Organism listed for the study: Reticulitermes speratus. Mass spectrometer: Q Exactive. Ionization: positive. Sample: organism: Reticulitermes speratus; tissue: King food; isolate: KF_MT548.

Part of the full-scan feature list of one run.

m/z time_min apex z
732.555 35.90 2.6e4 -
553.369 35.90 2.6e4 -
374.327 35.90 2.2e4 -
532.440 35.93 6.3e4 -
304.282 35.93 4.4e4 -
422.804 35.93 2.5e4 -
324.864 35.93 2.2e4 -
304.306 35.95 8.8e4 -
304.198 35.95 6.9e4 -
784.562 35.95 6.6e4 1
768.588 35.98 5.1e4 1
544.419 36.01 3.1e4 -
416.373 36.01 2.5e4 -
304.225 36.04 4.8e4 -
276.144 36.04 2.2e4 -
468.305 36.06 2.4e4 -
354.816 36.06 2.3e4 -
232.897 36.06 2.3e4 -
379.014 36.09 9.4e4 -
422.290 36.09 2.4e4 -
272.186 36.09 2.2e4 -
634.541 36.12 9.5e4 1
655.471 36.12 8.8e4 1
287.208 36.12 3.8e4 -
412.846 36.12 2.7e4 -
449.827 36.12 2.1e4 -
463.879 36.15 2.6e4 -
428.820 36.15 2.4e4 -
445.833 36.15 2.3e4 -
307.838 36.15 2.2e4 -
352.816 36.18 3.6e4 -
420.804 36.18 2.6e4 -
238.064 36.18 2.2e4 -
290.231 36.18 2.1e4 -
1146.327 36.22 4.9e4 -
268.855 36.22 4.3e4 -
472.818 36.22 3.8e4 -
465.801 36.22 2.5e4 -
578.771 36.22 2.3e4 -
488.792 36.22 2.2e4 -
305.193 36.22 2.1e4 -
442.796 36.24 3.0e4 -
328.885 36.24 2.1e4 -
397.814 36.27 2.7e4 -
562.797 36.31 3.8e4 -
495.827 36.31 2.4e4 -
732.554 36.34 4.3e4 -
449.399 36.36 3.6e4 -
305.236 36.36 3.1e4 -
304.319 36.36 2.4e4 -
468.806 36.36 2.3e4 -
660.411 36.39 3.2e4 -
477.224 36.39 2.6e4 -
375.825 36.39 2.1e4 -
378.978 36.41 8.4e4 -
335.845 36.41 3.1e4 -
359.947 36.41 3.1e4 -
373.963 36.41 3.0e4 -
834.578 36.45 9.7e4 1
304.302 36.45 8.9e4 -
818.604 36.45 6.0e4 1
496.808 36.45 2.1e4 -
554.870 36.48 6.8e4 -
494.749 36.48 6.1e4 -
304.198 36.48 5.4e4 -
453.809 36.48 3.8e4 -
531.853 36.48 3.6e4 -
605.454 36.48 3.5e4 -
325.982 36.48 2.9e4 -
304.287 36.48 2.8e4 -
287.243 36.48 2.3e4 -
800.557 36.51 7.1e4 1
584.525 36.51 2.8e4 -
411.251 36.51 2.2e4 -
742.515 36.53 9.7e4 1
726.541 36.53 8.5e4 1
784.584 36.53 5.2e4 -
764.497 36.53 4.0e4 -
511.829 36.53 3.0e4 -
546.823 36.53 2.8e4 -
490.318 36.53 2.6e4 -
452.322 36.53 2.6e4 -
360.991 36.57 6.3e4 -
281.165 36.57 2.4e4 -
447.117 36.60 2.4e4 -
304.324 36.60 2.1e4 -
759.638 36.63 6.3e4 1
766.516 36.63 4.7e4 -
750.541 36.63 4.0e4 -
686.445 36.63 3.0e4 -
318.263 36.63 2.4e4 -
558.510 36.63 2.3e4 -
313.852 36.63 2.3e4 -
688.442 36.63 2.3e4 -
794.604 36.66 5.3e4 -
579.439 36.66 5.2e4 -
558.434 36.66 4.7e4 -
579.364 36.66 4.1e4 -
300.202 36.66 2.1e4 -
355.106 36.70 6.0e4 -
813.501 36.70 2.3e4 -
658.511 36.70 2.2e4 -
304.225 36.73 5.1e4 -
287.170 36.73 3.3e4 -
828.471 36.73 2.7e4 -
796.523 36.73 2.6e4 -
374.326 36.73 2.2e4 -
304.192 36.76 1.1e5 -
894.561 36.76 6.5e4 -
922.684 36.76 4.3e4 -
878.587 36.78 3.9e4 -
267.159 36.78 2.5e4 -
589.481 36.81 3.7e4 -
427.839 36.84 2.8e4 -
343.165 36.90 2.4e4 -
446.291 36.90 2.1e4 -
750.541 36.94 9.4e4 -
766.515 36.94 8.2e4 1
299.910 36.97 2.9e4 -
788.498 36.97 2.8e4 -
271.227 36.97 2.4e4 -
898.475 37.00 5.5e4 1
883.505 37.00 3.7e4 -
533.341 37.00 3.0e4 -
499.205 37.00 2.3e4 -
309.857 37.04 7.0e4 -
566.551 37.04 6.0e4 -
604.507 37.04 4.8e4 -
373.963 37.04 4.5e4 -
263.050 37.04 3.9e4 -
341.172 37.08 3.4e4 -
352.816 37.08 3.2e4 -
572.450 37.12 4.1e4 -
304.201 37.12 3.8e4 -
287.276 37.12 3.1e4 -
558.434 37.12 2.6e4 -
338.342 37.12 2.6e4 -
614.484 37.12 2.5e4 -
593.379 37.12 2.5e4 -
223.169 37.12 2.4e4 -
252.123 37.15 2.3e4 -
589.556 37.18 3.5e4 -
942.462 37.18 3.4e4 -
858.500 37.22 8.1e4 -
445.790 37.22 5.3e4 -
876.481 37.22 2.4e4 -
891.463 37.22 2.3e4 -
822.481 37.25 6.8e4 -
468.305 37.25 3.3e4 -
593.454 37.25 3.2e4 -
287.200 37.25 2.9e4 -
225.148 37.25 2.8e4 -
422.290 37.25 2.7e4 -
447.118 37.25 2.5e4 -
658.510 37.25 2.4e4 -
281.100 37.25 2.2e4 -
392.994 37.28 8.2e4 -
287.186 37.28 3.0e4 -
276.121 37.28 2.4e4 -
285.221 37.28 2.2e4 -
806.511 37.32 5.0e4 -
660.557 37.32 4.2e4 -
681.486 37.32 3.9e4 -
452.322 37.32 2.3e4 -
302.197 37.32 2.2e4 -
714.580 37.36 5.8e4 1
401.262 37.39 3.5e4 -
652.412 37.39 2.7e4 -
360.311 37.39 2.3e4 -
595.447 37.42 6.7e4 1
619.470 37.42 5.5e4 1
245.138 37.42 2.3e4 -
349.850 37.42 2.1e4 -
304.199 37.45 8.2e4 -
598.541 37.45 5.1e4 1
256.191 37.45 2.2e4 -
304.310 37.49 6.8e4 -
573.465 37.49 3.4e4 -
453.206 37.51 2.5e4 -
304.303 37.54 7.0e4 1
287.243 37.56 2.2e4 -
641.512 37.59 1.1e5 1
630.785 37.66 2.1e4 -
243.043 37.70 3.1e4 -
908.259 37.72 2.3e4 -
375.825 37.72 2.2e4 -
593.379 37.72 2.1e4 -
786.577 37.75 3.2e4 -
496.808 37.75 2.5e4 -
387.136 37.75 2.5e4 -
646.759 37.75 2.4e4 -
440.868 37.75 2.1e4 -
304.203 37.78 3.6e4 -
310.207 37.78 2.2e4 -
533.341 37.78 2.1e4 -
287.200 37.82 2.4e4 -
304.287 37.82 2.4e4 -
319.872 37.82 2.1e4 -
554.870 37.85 1.0e5 -
378.978 37.85 8.6e4 -
304.298 37.85 6.7e4 -
360.991 37.85 5.1e4 -
238.064 37.85 2.5e4 -
836.238 37.92 2.5e4 -
335.221 37.92 2.3e4 -
304.292 37.95 3.6e4 -
812.594 37.99 4.4e4 -
288.918 38.02 3.0e4 -
436.180 38.02 2.6e4 -
796.619 38.05 3.2e4 -
379.014 38.08 7.9e4 -
290.231 38.08 2.7e4 -
422.804 38.08 2.7e4 -
271.227 38.08 2.3e4 -
340.838 38.08 2.2e4 -
586.466 38.11 2.2e4 -
379.249 38.11 2.1e4 -
287.208 38.15 3.5e4 -
449.827 38.15 2.1e4 -
304.277 38.18 6.2e4 -
341.956 38.18 3.0e4 -
268.855 38.21 6.7e4 -
304.303 38.21 6.0e4 -
352.816 38.21 5.2e4 -
472.818 38.21 4.7e4 -
420.804 38.21 4.5e4 -
488.792 38.21 3.4e4 -
379.014 38.25 8.7e4 -
304.189 38.25 7.9e4 -
752.557 38.25 7.7e4 1
404.830 38.25 5.6e4 -
683.502 38.25 3.4e4 -
304.199 38.25 3.2e4 -
236.907 38.25 2.6e4 -
768.531 38.29 8.1e4 1
227.164 38.29 2.1e4 -
908.260 38.32 2.2e4 -
480.834 38.32 2.1e4 -
374.327 38.32 2.1e4 -
790.632 38.39 3.4e4 -
533.341 38.39 2.8e4 -
431.239 38.39 2.4e4 -
530.515 38.39 2.3e4 -
614.484 38.39 2.2e4 -
612.557 38.42 7.1e4 1
633.486 38.42 6.2e4 -
496.808 38.42 2.3e4 -
453.207 38.45 3.0e4 -
287.243 38.45 2.2e4 -
776.554 38.52 6.5e4 -
808.502 38.52 5.0e4 -
249.155 38.52 4.0e4 -
800.653 38.52 3.5e4 -
447.118 38.52 2.5e4 -
702.536 38.52 2.1e4 -
304.299 38.55 9.7e4 -
607.470 38.55 8.5e4 -
586.541 38.55 6.5e4 -
780.591 38.55 2.9e4 -
335.221 38.55 2.2e4 -
287.170 38.59 2.1e4 -
321.167 38.59 2.1e4 -
816.648 38.62 2.5e4 -
530.850 38.62 2.3e4 -
630.785 38.65 2.4e4 -
304.306 38.68 9.4e4 -
617.512 38.71 1.0e5 1
328.885 38.71 2.5e4 -
313.273 38.75 2.6e4 -
221.154 38.75 2.4e4 -
344.228 38.75 2.3e4 -
577.518 38.75 2.3e4 -
315.253 38.75 2.1e4 -
480.834 38.75 2.1e4 -
304.300 38.77 7.9e4 -
820.562 38.80 5.3e4 -
804.588 38.80 4.0e4 -
343.165 38.80 2.4e4 -
379.014 38.83 7.3e4 -
304.193 38.86 7.1e4 1
463.879 38.86 2.9e4 -
511.800 38.86 2.6e4 -
496.808 38.86 2.4e4 -
540.805 38.86 2.2e4 -
438.379 38.89 3.1e4 -
260.186 38.89 2.2e4 -
339.289 38.92 4.6e4 -
304.178 38.92 4.4e4 -
304.293 38.92 3.9e4 -
287.200 38.92 2.8e4 -
401.262 38.92 2.7e4 -
363.173 38.92 2.4e4 -
310.207 38.96 2.3e4 -
477.223 38.96 2.1e4 -
780.588 38.99 7.8e4 1
304.197 38.99 7.2e4 -
304.282 38.99 4.1e4 -
818.544 38.99 4.0e4 1
373.963 38.99 2.5e4 -
304.304 39.03 8.0e4 -
796.562 39.03 7.6e4 1
802.570 39.03 2.5e4 -
304.187 39.06 7.1e4 -
614.484 39.06 2.6e4 -
526.757 39.06 2.3e4 -
287.272 39.06 2.1e4 -
307.838 39.16 2.1e4 -
338.842 39.18 4.6e4 -
446.291 39.18 2.2e4 -
243.159 39.18 2.2e4 -
373.121 39.18 2.1e4 -
361.872 39.18 2.1e4 -
304.287 39.21 3.8e4 -
630.785 39.21 2.4e4 -
626.572 39.25 4.7e4 -
304.315 39.25 3.8e4 -
305.236 39.25 3.1e4 -
664.588 39.28 5.2e4 -
647.502 39.28 4.7e4 -
685.518 39.28 4.5e4 -
618.523 39.31 3.5e4 -
287.243 39.31 2.3e4 -
449.827 39.35 2.6e4 -
446.121 39.43 4.1e4 -
468.807 39.43 2.6e4 -
318.263 39.46 2.4e4 -
304.308 39.52 6.4e4 -
361.872 39.52 4.9e4 -
445.833 39.52 3.5e4 -
422.804 39.52 2.3e4 -
492.750 39.54 1.1e5 -
449.814 39.54 1.1e5 -
378.978 39.54 1.1e5 -
541.875 39.54 9.8e4 -
587.917 39.54 9.3e4 -
525.865 39.54 8.9e4 -
449.789 39.54 8.6e4 -
425.814 39.54 7.8e4 -
508.801 39.54 6.4e4 -
408.787 39.54 6.3e4 -
507.878 39.54 6.2e4 -
569.872 39.54 5.6e4 -
578.711 39.54 5.5e4 -
506.801 39.54 5.2e4 -
447.820 39.54 4.9e4 -
485.875 39.54 4.9e4 -
526.908 39.54 4.6e4 -
629.964 39.54 4.1e4 -
512.875 39.54 3.9e4 -
393.066 39.54 3.7e4 -
576.788 39.54 3.4e4 -
243.043 39.54 3.0e4 -
377.846 39.54 2.8e4 -
335.845 39.54 2.8e4 -
410.811 39.54 2.6e4 -
276.121 39.54 2.6e4 -
373.963 39.54 2.6e4 -
304.300 39.58 6.5e4 1
304.293 39.58 3.9e4 -
304.199 39.62 5.8e4 -
360.991 39.62 3.9e4 -
522.854 39.62 3.3e4 -
304.304 39.66 9.3e4 1
394.353 39.66 2.3e4 -
465.801 39.66 2.2e4 -
478.775 39.69 1.1e5 -
536.823 39.69 1.1e5 -
429.810 39.69 1.1e5 -
528.860 39.69 1.1e5 -
567.911 39.69 1.0e5 -
410.787 39.69 1.0e5 -
453.810 39.69 9.4e4 -
490.816 39.69 7.8e4 -
595.809 39.69 7.7e4 -
529.860 39.69 6.2e4 -
564.733 39.69 5.3e4 -
546.764 39.69 5.3e4 -
492.827 39.69 5.0e4 -
508.828 39.69 4.5e4 -
527.823 39.69 4.4e4 -
424.840 39.69 4.1e4 -
511.777 39.69 2.8e4 -
390.856 39.69 2.2e4 -
392.994 39.73 4.5e4 -
556.779 39.73 2.1e4 -
370.404 39.76 8.6e4 -
697.227 39.76 2.1e4 -
358.835 39.80 8.1e4 -
304.192 39.80 6.5e4 -
773.275 39.80 3.4e4 -
446.888 39.80 2.7e4 -
225.102 39.83 2.6e4 -
446.007 39.83 2.1e4 -
305.269 39.86 3.3e4 -
230.175 39.86 2.1e4 -
490.318 39.90 2.4e4 -
244.227 39.93 2.2e4 -
538.144 39.93 2.1e4 -
304.189 39.96 8.8e4 -
304.215 39.96 8.6e4 -
